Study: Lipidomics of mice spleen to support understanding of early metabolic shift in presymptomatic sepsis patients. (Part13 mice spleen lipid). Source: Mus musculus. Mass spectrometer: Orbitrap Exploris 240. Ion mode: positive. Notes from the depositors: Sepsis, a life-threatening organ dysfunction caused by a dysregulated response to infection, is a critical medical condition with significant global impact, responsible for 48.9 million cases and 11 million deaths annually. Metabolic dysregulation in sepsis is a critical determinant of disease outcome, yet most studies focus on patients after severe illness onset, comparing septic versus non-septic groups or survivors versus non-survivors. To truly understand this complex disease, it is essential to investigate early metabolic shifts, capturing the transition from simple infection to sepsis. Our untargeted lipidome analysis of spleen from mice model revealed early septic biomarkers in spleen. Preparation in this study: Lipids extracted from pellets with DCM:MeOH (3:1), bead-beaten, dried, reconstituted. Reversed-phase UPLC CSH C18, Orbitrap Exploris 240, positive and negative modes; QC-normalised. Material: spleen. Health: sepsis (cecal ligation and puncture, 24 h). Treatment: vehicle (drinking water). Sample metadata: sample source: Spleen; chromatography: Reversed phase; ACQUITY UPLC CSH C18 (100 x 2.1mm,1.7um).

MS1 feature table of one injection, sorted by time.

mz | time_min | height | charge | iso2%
241.215 | 0.54 | 1.8e6 | - | -
221.170 | 0.55 | 1.6e6 | - | -
362.759 | 0.55 | 1.6e6 | - | -
441.332 | 0.55 | 1.0e6 | - | -
469.363 | 0.55 | 6.5e5 | 1 | -
235.185 | 0.55 | 6.4e5 | - | -
533.341 | 0.55 | 5.6e5 | - | -
315.204 | 0.55 | 5.3e5 | - | -
511.327 | 0.55 | 5.0e5 | - | -
467.301 | 0.55 | 5.0e5 | - | -
456.793 | 0.55 | 4.1e5 | - | -
529.384 | 0.55 | 3.7e5 | - | -
608.385 | 0.56 | 3.0e6 | 1 | -
307.044 | 0.56 | 2.9e6 | - | -
204.123 | 0.56 | 2.7e6 | - | -
203.150 | 0.56 | 2.0e6 | - | -
768.536 | 0.56 | 1.9e6 | - | -
652.411 | 0.56 | 1.9e6 | 1 | -
296.066 | 0.56 | 1.2e6 | - | -
696.438 | 0.56 | 8.5e5 | - | -
282.048 | 0.56 | 8.5e5 | - | -
629.401 | 0.56 | 6.9e5 | - | -
740.464 | 0.56 | 6.1e5 | - | -
401.262 | 0.56 | 5.6e5 | - | -
291.049 | 0.56 | 5.2e5 | - | -
280.092 | 0.56 | 4.6e5 | - | -
423.275 | 0.56 | 4.5e5 | - | -
293.191 | 0.56 | 4.2e5 | - | -
497.236 | 0.58 | 3.3e6 | 1 | -
349.183 | 0.58 | 2.2e6 | - | -
541.262 | 0.58 | 2.1e6 | 1 | -
585.288 | 0.58 | 1.3e6 | - | -
415.253 | 0.58 | 1.1e6 | - | -
585.374 | 0.58 | 1.1e6 | - | -
360.238 | 0.58 | 1.0e6 | - | -
266.054 | 0.58 | 7.9e5 | - | -
216.196 | 0.58 | 7.8e5 | - | -
356.264 | 0.58 | 7.8e5 | - | -
246.206 | 0.58 | 7.7e5 | - | -
400.290 | 0.58 | 7.6e5 | - | -
264.206 | 0.58 | 5.5e5 | - | -
233.079 | 0.59 | 2.8e6 | - | -
358.244 | 0.59 | 2.4e6 | - | -
402.270 | 0.59 | 1.9e6 | - | -
244.227 | 0.59 | 1.7e6 | - | -
217.106 | 0.59 | 1.6e6 | - | -
446.296 | 0.59 | 1.6e6 | - | -
328.232 | 0.59 | 1.3e6 | - | -
386.238 | 0.59 | 1.2e6 | - | -
467.348 | 0.59 | 1.2e6 | - | -
342.212 | 0.59 | 1.2e6 | - | -
490.322 | 0.59 | 1.1e6 | - | -
284.207 | 0.59 | 1.1e6 | - | -
278.185 | 0.59 | 9.9e5 | - | -
244.191 | 0.59 | 9.6e5 | - | -
474.291 | 0.59 | 6.3e5 | - | -
578.375 | 0.59 | 4.5e5 | - | -
534.347 | 0.59 | 3.9e5 | - | -
300.700 | 0.60 | 3.2e6 | - | -
526.361 | 0.60 | 3.1e6 | 2 | -
460.254 | 0.60 | 2.4e6 | 1 | -
248.222 | 0.60 | 1.6e6 | - | -
213.139 | 0.60 | 1.4e6 | - | -
351.243 | 0.60 | 1.1e6 | 3 | -
257.180 | 0.60 | 9.9e5 | - | -
372.221 | 0.60 | 8.3e5 | - | -
279.116 | 0.60 | 7.7e5 | - | -
330.227 | 0.60 | 7.7e5 | - | -
567.364 | 0.60 | 6.5e5 | - | -
474.270 | 0.60 | 5.9e5 | - | -
370.243 | 0.60 | 5.2e5 | - | -
513.353 | 0.61 | 3.2e6 | - | -
203.086 | 0.61 | 2.2e6 | - | -
416.228 | 0.61 | 1.6e6 | - | -
347.204 | 0.61 | 1.1e6 | - | -
325.222 | 0.61 | 1.1e6 | - | -
294.861 | 0.61 | 1.1e6 | - | -
372.259 | 0.61 | 1.1e6 | - | -
203.081 | 0.61 | 8.7e5 | - | -
419.775 | 0.61 | 8.6e5 | - | -
356.228 | 0.61 | 8.6e5 | - | -
416.285 | 0.61 | 6.9e5 | - | -
305.133 | 0.61 | 5.2e5 | - | -
388.241 | 0.61 | 4.6e5 | - | -
358.259 | 0.62 | 2.2e6 | - | -
414.337 | 0.62 | 1.5e6 | - | -
743.433 | 0.62 | 9.4e5 | - | -
414.248 | 0.62 | 5.8e5 | - | -
598.382 | 0.62 | 4.6e5 | - | -
389.588 | 0.63 | 1.1e6 | - | -
471.307 | 0.63 | 1.0e6 | - | -
224.084 | 0.64 | 1.9e6 | 1 | 24
309.227 | 0.64 | 1.8e6 | - | -
327.066 | 0.64 | 1.2e6 | - | -
468.199 | 0.64 | 8.2e5 | - | -
561.363 | 0.64 | 4.0e5 | - | -
203.118 | 0.64 | 3.5e5 | - | -
347.183 | 0.64 | 3.2e5 | - | -
221.074 | 0.65 | 3.5e6 | 1 | -
292.263 | 0.65 | 2.5e6 | 1 | -
236.024 | 0.65 | 1.1e6 | - | -
425.311 | 0.65 | 5.4e5 | - | -
405.225 | 0.65 | 4.9e5 | - | -
641.437 | 0.65 | 3.6e5 | - | -
209.074 | 0.65 | 2.7e5 | - | -
219.174 | 0.66 | 2.6e6 | 1 | -
367.269 | 0.66 | 2.6e6 | 1 | -
384.296 | 0.66 | 1.7e6 | 1 | -
219.102 | 0.66 | 1.1e6 | 1 | -
445.636 | 0.66 | 1.0e6 | 3 | -
247.144 | 0.66 | 8.8e5 | - | -
367.098 | 0.66 | 7.8e5 | - | -
429.220 | 0.66 | 7.7e5 | - | -
226.180 | 0.66 | 7.5e5 | - | -
266.152 | 0.66 | 7.2e5 | - | -
215.083 | 0.66 | 7.1e5 | - | -
467.147 | 0.66 | 6.7e5 | - | -
251.185 | 0.66 | 5.3e5 | - | -
207.159 | 0.66 | 5.2e5 | - | -
319.165 | 0.66 | 4.3e5 | - | -
431.295 | 0.66 | 4.2e5 | - | -
300.181 | 0.66 | 3.4e5 | - | -
235.090 | 0.66 | 3.4e5 | - | -
241.083 | 0.66 | 3.3e5 | - | -
554.175 | 0.66 | 3.1e5 | - | -
316.238 | 0.66 | 3.0e5 | - | -
257.057 | 0.66 | 2.8e5 | - | -
357.215 | 0.67 | 1.9e6 | 2 | -
442.337 | 0.67 | 1.9e6 | 1 | -
724.966 | 0.67 | 1.4e6 | 2 | -
375.210 | 0.67 | 1.2e6 | 1 | -
668.452 | 0.67 | 8.5e5 | - | -
483.647 | 0.67 | 8.5e5 | 3 | -
282.996 | 0.67 | 5.1e5 | - | -
276.056 | 0.67 | 4.0e5 | - | -
698.389 | 0.67 | 3.8e5 | - | -
581.380 | 0.67 | 3.1e5 | - | -
333.125 | 0.67 | 2.7e5 | - | -
344.207 | 0.69 | 2.8e6 | 1 | -
399.070 | 0.69 | 1.1e6 | - | -
401.068 | 0.69 | 5.6e5 | - | -
211.169 | 0.69 | 2.8e5 | - | -
297.083 | 0.69 | 2.7e5 | - | -
219.712 | 0.70 | 9.9e5 | - | -
441.099 | 0.70 | 9.5e5 | 1 | -
250.178 | 0.70 | 7.8e5 | - | -
439.101 | 0.71 | 2.4e6 | - | -
228.196 | 0.71 | 2.1e6 | 1 | -
498.804 | 0.71 | 1.7e6 | - | -
997.604 | 0.71 | 5.4e5 | - | -
377.192 | 0.71 | 4.7e5 | - | -
308.028 | 0.72 | 1.8e6 | - | -
279.093 | 0.72 | 1.2e6 | - | -
202.123 | 0.72 | 1.2e6 | - | -
287.175 | 0.72 | 9.6e5 | - | -
206.078 | 0.72 | 6.9e5 | - | -
263.085 | 0.72 | 5.8e5 | - | -
463.364 | 0.73 | 1.6e6 | - | -
421.317 | 0.73 | 1.5e6 | - | -
310.026 | 0.73 | 8.9e5 | - | -
477.380 | 0.74 | 3.4e6 | - | -
619.283 | 0.74 | 3.3e6 | 1 | -
446.254 | 0.74 | 2.6e6 | 1 | -
219.095 | 0.74 | 2.2e6 | - | -
297.133 | 0.74 | 1.3e6 | - | -
297.106 | 0.74 | 1.2e6 | - | -
476.266 | 0.74 | 9.5e5 | - | -
473.264 | 0.75 | 2.8e6 | 1 | -
680.291 | 0.75 | 2.5e6 | - | -
277.107 | 0.75 | 1.7e6 | - | -
851.399 | 0.75 | 1.7e6 | - | -
483.249 | 0.75 | 1.7e6 | - | -
441.208 | 0.75 | 1.6e6 | - | -
547.279 | 0.75 | 1.2e6 | - | -
500.301 | 0.75 | 1.0e6 | - | -
289.191 | 0.76 | 2.9e6 | - | -
514.297 | 0.76 | 2.2e6 | - | -
585.339 | 0.76 | 1.9e6 | - | -
335.141 | 0.76 | 1.8e6 | - | -
703.395 | 0.76 | 1.5e6 | - | -
325.027 | 0.76 | 1.5e6 | - | -
279.123 | 0.76 | 1.4e6 | - | -
996.601 | 0.76 | 1.0e6 | - | -
472.290 | 0.76 | 9.8e5 | - | -
469.162 | 0.76 | 5.5e5 | - | -
208.072 | 0.77 | 1.8e6 | - | -
516.295 | 0.77 | 1.0e6 | - | -
225.043 | 0.77 | 8.9e5 | - | -
530.311 | 0.78 | 1.4e6 | - | -
458.289 | 0.78 | 1.2e6 | - | -
385.201 | 0.78 | 1.2e6 | - | -
312.040 | 0.78 | 1.1e6 | - | -
367.104 | 0.78 | 7.4e5 | - | -
345.161 | 0.79 | 1.1e6 | - | -
483.647 | 0.79 | 6.8e5 | 3 | -
269.175 | 0.79 | 6.4e5 | - | -
499.304 | 0.80 | 9.3e5 | - | -
640.895 | 0.80 | 7.6e5 | 2 | -
997.603 | 0.80 | 5.3e5 | - | -
560.269 | 0.80 | 5.2e5 | - | -
214.918 | 0.80 | 3.1e5 | - | -
471.185 | 0.81 | 1.2e6 | 1 | -
418.250 | 0.81 | 6.1e5 | - | -
357.023 | 0.81 | 5.1e5 | - | -
487.180 | 0.81 | 5.1e5 | - | -
219.712 | 0.81 | 5.1e5 | 2 | -
429.227 | 0.81 | 4.9e5 | - | -
866.556 | 0.81 | 4.4e5 | - | -
295.101 | 0.81 | 4.2e5 | - | -
544.274 | 0.81 | 4.2e5 | - | -
355.085 | 0.81 | 3.7e5 | - | -
317.130 | 0.83 | 2.8e6 | 1 | -
362.188 | 0.83 | 1.7e6 | 1 | -
355.070 | 0.83 | 9.7e5 | 1 | 20
376.204 | 0.83 | 7.2e5 | - | -
209.154 | 0.83 | 6.1e5 | - | -
339.112 | 0.83 | 4.5e5 | - | -
386.254 | 0.83 | 4.1e5 | - | -
279.101 | 0.83 | 3.4e5 | - | -
404.235 | 0.83 | 3.3e5 | - | -
214.253 | 0.83 | 3.3e5 | - | -
335.132 | 0.84 | 3.8e5 | - | -
442.317 | 0.84 | 3.5e5 | - | -
369.227 | 0.84 | 3.5e5 | - | -
472.307 | 0.85 | 8.2e5 | - | -
253.180 | 0.85 | 6.7e5 | 1 | -
399.217 | 0.85 | 4.2e5 | 1 | -
297.206 | 0.85 | 2.9e5 | - | -
294.243 | 0.85 | 2.7e5 | - | -
449.327 | 0.85 | 2.7e5 | 2 | -
477.223 | 0.86 | 4.4e5 | - | -
425.209 | 0.86 | 2.8e5 | - | -
438.378 | 0.86 | 2.7e5 | - | -
470.290 | 0.87 | 3.5e6 | 1 | -
288.290 | 0.87 | 3.5e6 | 1 | -
452.322 | 0.87 | 1.3e6 | 1 | 13
307.032 | 0.87 | 7.6e5 | 1 | 42
533.285 | 0.87 | 7.1e5 | 1 | -
460.197 | 0.87 | 6.1e5 | 1 | -
437.374 | 0.87 | 5.5e5 | - | -
792.567 | 0.87 | 5.2e5 | 1 | 13
304.300 | 0.87 | 4.0e5 | - | -
263.201 | 0.87 | 3.9e5 | 1 | -
836.594 | 0.87 | 3.6e5 | 1 | -
398.204 | 0.87 | 3.1e5 | - | -
508.384 | 0.87 | 2.9e5 | - | -
297.082 | 0.88 | 2.0e6 | - | -
371.198 | 0.88 | 1.5e6 | 1 | -
225.043 | 0.88 | 1.1e6 | - | -
567.364 | 0.88 | 1.1e6 | 1 | -
748.542 | 0.88 | 9.0e5 | 1 | 10
414.227 | 0.88 | 8.3e5 | 1 | -
225.060 | 0.88 | 6.6e5 | - | -
224.062 | 0.88 | 6.5e5 | 1 | -
444.289 | 0.88 | 6.5e5 | 1 | -
578.039 | 0.88 | 5.6e5 | 3 | -
337.075 | 0.88 | 5.4e5 | 1 | 21
339.153 | 0.88 | 5.3e5 | 1 | -
422.224 | 0.88 | 4.6e5 | - | -
867.057 | 0.88 | 4.4e5 | 1 | -
298.082 | 0.88 | 3.9e5 | - | -
315.093 | 0.88 | 3.3e5 | - | -
442.257 | 0.88 | 3.1e5 | - | -
353.049 | 0.88 | 3.0e5 | - | -
227.022 | 0.88 | 2.9e5 | - | -
299.078 | 0.88 | 2.7e5 | - | -
506.267 | 0.89 | 3.3e6 | 1 | 29
433.178 | 0.89 | 2.7e6 | 1 | 26
516.332 | 0.89 | 6.7e5 | 1 | -
450.204 | 0.89 | 6.6e5 | - | -
478.236 | 0.89 | 6.0e5 | 1 | 29
331.217 | 0.89 | 4.6e5 | 1 | -
530.348 | 0.89 | 4.3e5 | 1 | -
399.045 | 0.89 | 2.6e5 | 1 | -
266.150 | 0.90 | 3.3e6 | 1 | -
210.087 | 0.90 | 2.7e6 | 1 | -
660.489 | 0.90 | 1.5e6 | 1 | 8
704.515 | 0.90 | 1.1e6 | 1 | 11
640.393 | 0.90 | 9.0e5 | - | -
616.463 | 0.91 | 1.7e6 | 1 | 9
329.222 | 0.91 | 2.8e5 | 1 | -
572.437 | 0.94 | 1.9e6 | 1 | 6
350.173 | 0.94 | 6.4e5 | 1 | 39
478.348 | 0.94 | 3.1e5 | 2 | -
528.411 | 0.95 | 1.9e6 | 1 | 6
310.235 | 0.95 | 1.1e6 | 1 | -
468.389 | 0.95 | 4.0e5 | 1 | -
456.335 | 0.95 | 3.6e5 | 2 | -
512.416 | 0.95 | 3.5e5 | 1 | -
384.192 | 0.95 | 2.8e5 | 1 | -
329.172 | 0.96 | 5.3e5 | 1 | -
850.609 | 0.96 | 3.4e5 | 1 | 17
514.358 | 0.96 | 3.4e5 | 2 | -
484.384 | 0.97 | 1.8e6 | 1 | 5
492.346 | 0.97 | 4.4e5 | 2 | -
302.305 | 0.98 | 2.8e6 | 1 | -
440.358 | 0.98 | 1.7e6 | 1 | 4
762.557 | 0.98 | 1.0e6 | 1 | 12
806.583 | 0.98 | 6.3e5 | 1 | 13
470.332 | 0.98 | 6.3e5 | 2 | -
244.227 | 0.98 | 6.1e5 | 1 | -
922.630 | 0.98 | 4.0e5 | 1 | -
718.531 | 0.99 | 1.3e6 | 1 | 9
448.319 | 0.99 | 6.7e5 | 2 | -
503.114 | 0.99 | 5.7e5 | 1 | -
565.036 | 0.99 | 2.8e5 | 1 | 62
396.332 | 1.00 | 1.2e6 | 1 | -
442.295 | 1.00 | 1.0e6 | 1 | -
878.604 | 1.00 | 7.3e5 | 1 | -
369.206 | 1.00 | 4.9e5 | 1 | -
353.188 | 1.00 | 4.0e5 | - | -
379.305 | 1.00 | 3.4e5 | 1 | -
468.308 | 1.00 | 3.0e5 | 1 | -
674.505 | 1.01 | 1.6e6 | 1 | 9
834.578 | 1.01 | 1.4e6 | 1 | 15
372.311 | 1.01 | 6.2e5 | 1 | -
790.552 | 1.02 | 2.5e6 | 1 | 11
299.222 | 1.02 | 6.8e5 | 1 | -
425.775 | 1.02 | 4.7e5 | 1 | -
633.351 | 1.02 | 4.5e5 | 1 | 37
344.280 | 1.02 | 3.9e5 | - | -
321.204 | 1.02 | 3.9e5 | - | -
285.161 | 1.02 | 3.0e5 | - | -
387.208 | 1.02 | 2.8e5 | - | -
630.479 | 1.03 | 2.0e6 | 1 | 8
850.542 | 1.03 | 9.7e5 | 1 | -
416.337 | 1.03 | 4.5e5 | 1 | -
373.235 | 1.03 | 3.4e5 | - | -
526.293 | 1.05 | 3.5e6 | 1 | -
355.203 | 1.05 | 2.9e6 | 1 | -
428.292 | 1.05 | 1.4e6 | - | -
277.216 | 1.05 | 9.4e5 | 1 | -
355.284 | 1.05 | 9.4e5 | 1 | -
586.452 | 1.06 | 2.3e6 | 1 | -
494.324 | 1.06 | 9.9e5 | 1 | -
521.657 | 1.06 | 3.7e5 | 3 | -
398.326 | 1.06 | 3.1e5 | - | -
542.426 | 1.07 | 2.5e6 | 1 | 8
781.982 | 1.07 | 7.5e5 | 2 | -
500.337 | 1.07 | 3.2e5 | - | -
554.288 | 1.08 | 2.3e6 | 1 | 8
202.078 | 1.08 | 2.3e6 | 1 | -
227.022 | 1.08 | 1.9e6 | - | -
248.059 | 1.08 | 1.7e6 | - | -
282.050 | 1.08 | 1.4e6 | - | -
572.335 | 1.08 | 1.2e6 | - | -
207.032 | 1.08 | 1.2e6 | - | -
570.356 | 1.08 | 1.1e6 | - | -
273.112 | 1.08 | 1.0e6 | 1 | -
283.047 | 1.08 | 8.5e5 | - | -
226.042 | 1.08 | 8.4e5 | - | -
406.138 | 1.08 | 8.3e5 | 1 | 17
227.040 | 1.08 | 7.5e5 | - | -
448.185 | 1.08 | 7.1e5 | 1 | 22
341.109 | 1.08 | 6.7e5 | - | -
322.078 | 1.08 | 6.3e5 | - | -
229.001 | 1.08 | 5.4e5 | - | -
393.106 | 1.08 | 5.1e5 | - | -
420.154 | 1.08 | 4.9e5 | 1 | 25
283.031 | 1.08 | 4.8e5 | 1 | -
250.038 | 1.08 | 4.6e5 | - | -
820.599 | 1.08 | 4.1e5 | - | -
203.086 | 1.08 | 4.0e5 | - | -
209.102 | 1.08 | 3.8e5 | - | -
338.230 | 1.08 | 3.1e5 | - | -
549.045 | 1.08 | 3.1e5 | - | -
267.036 | 1.08 | 2.9e5 | - | -
431.064 | 1.08 | 2.8e5 | - | -
316.248 | 1.08 | 2.7e5 | - | -
448.342 | 1.09 | 3.0e6 | 1 | -
476.337 | 1.09 | 2.9e6 | 1 | -
498.400 | 1.09 | 2.5e6 | 1 | 5
403.248 | 1.09 | 2.3e6 | 1 | -
233.190 | 1.09 | 5.9e5 | - | -
478.177 | 1.09 | 3.3e5 | 1 | -
672.434 | 1.09 | 2.8e5 | 3 | -
504.576 | 1.09 | 2.6e5 | 2 | -
620.358 | 1.10 | 1.1e6 | 1 | -
448.306 | 1.10 | 1.0e6 | 1 | -
564.296 | 1.10 | 8.7e5 | - | -
425.230 | 1.10 | 7.4e5 | 1 | -
441.203 | 1.10 | 5.4e5 | 1 | -
776.573 | 1.10 | 4.1e5 | 1 | -
462.321 | 1.10 | 3.8e5 | - | -
547.269 | 1.10 | 3.4e5 | 1 | -
454.374 | 1.11 | 2.2e6 | 1 | 6
353.188 | 1.11 | 1.8e6 | 1 | -
316.321 | 1.11 | 1.8e6 | 1 | -
335.279 | 1.11 | 1.0e6 | 1 | -
732.547 | 1.11 | 7.3e5 | 1 | -
303.232 | 1.11 | 6.8e5 | 1 | -
352.306 | 1.11 | 5.0e5 | - | -
442.353 | 1.11 | 4.5e5 | 1 | -
592.327 | 1.11 | 4.3e5 | - | -
426.277 | 1.11 | 4.2e5 | - | -
424.342 | 1.12 | 1.6e6 | 1 | -
335.133 | 1.12 | 4.1e5 | 1 | -
438.081 | 1.12 | 2.9e5 | - | -
410.348 | 1.13 | 1.5e6 | 1 | -
291.253 | 1.13 | 7.0e5 | - | -
